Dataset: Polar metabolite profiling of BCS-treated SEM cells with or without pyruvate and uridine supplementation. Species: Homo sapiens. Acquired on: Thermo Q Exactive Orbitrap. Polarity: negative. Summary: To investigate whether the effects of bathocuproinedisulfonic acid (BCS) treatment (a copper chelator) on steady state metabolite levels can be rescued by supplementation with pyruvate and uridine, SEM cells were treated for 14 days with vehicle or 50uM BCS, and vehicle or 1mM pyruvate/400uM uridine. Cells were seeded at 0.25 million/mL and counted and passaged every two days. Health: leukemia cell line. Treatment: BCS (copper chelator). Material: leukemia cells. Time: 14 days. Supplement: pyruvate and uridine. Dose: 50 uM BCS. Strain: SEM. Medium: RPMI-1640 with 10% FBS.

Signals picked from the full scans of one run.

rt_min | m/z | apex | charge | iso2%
5.10 | 174.984 | 9.9e6 | - | -
5.10 | 197.481 | 1.9e6 | - | -
5.10 | 206.990 | 1.7e6 | - | -
5.13 | 257.981 | 2.1e9 | - | -
5.13 | 275.980 | 4.2e7 | - | -
5.13 | 171.015 | 3.9e6 | - | -
5.13 | 134.007 | 2.4e6 | - | -
5.13 | 241.974 | 1.5e6 | - | -
5.15 | 200.018 | 1.7e7 | - | -
5.15 | 139.023 | 2.6e6 | - | -
5.15 | 214.995 | 1.6e6 | - | -
5.15 | 176.984 | 1.6e6 | - | -
5.15 | 305.978 | 1.5e6 | - | -
5.18 | 395.175 | 5.1e6 | - | -
5.18 | 395.941 | 2.2e6 | - | -
5.18 | 88.107 | 2.1e6 | - | -
5.18 | 335.016 | 1.6e6 | - | -
5.20 | 395.187 | 2.8e6 | - | -
5.20 | 153.993 | 1.2e7 | - | -
5.20 | 202.987 | 2.1e6 | - | -
5.20 | 112.987 | 1.7e6 | - | -
5.22 | 138.986 | 2.8e8 | - | -
5.22 | 197.987 | 1.4e8 | - | -
5.22 | 87.885 | 1.7e7 | - | -
5.22 | 199.010 | 1.2e7 | - | -
5.22 | 217.987 | 6.6e6 | - | -
5.22 | 212.984 | 2.2e6 | - | -
5.22 | 791.017 | 2.2e6 | - | -
5.22 | 207.982 | 1.9e6 | - | -
5.22 | 205.974 | 1.9e6 | - | -
5.22 | 167.988 | 1.4e6 | - | -
5.24 | 258.004 | 4.4e6 | - | -
5.24 | 307.015 | 1.5e6 | - | -
5.25 | 196.979 | 1.6e7 | - | -
5.25 | 258.000 | 5.9e6 | - | -
5.25 | 87.883 | 4.9e6 | - | -
5.25 | 225.997 | 3.7e6 | - | -
5.25 | 257.864 | 1.9e6 | - | -
5.25 | 235.977 | 1.9e6 | - | -
5.25 | 184.023 | 1.7e6 | - | -
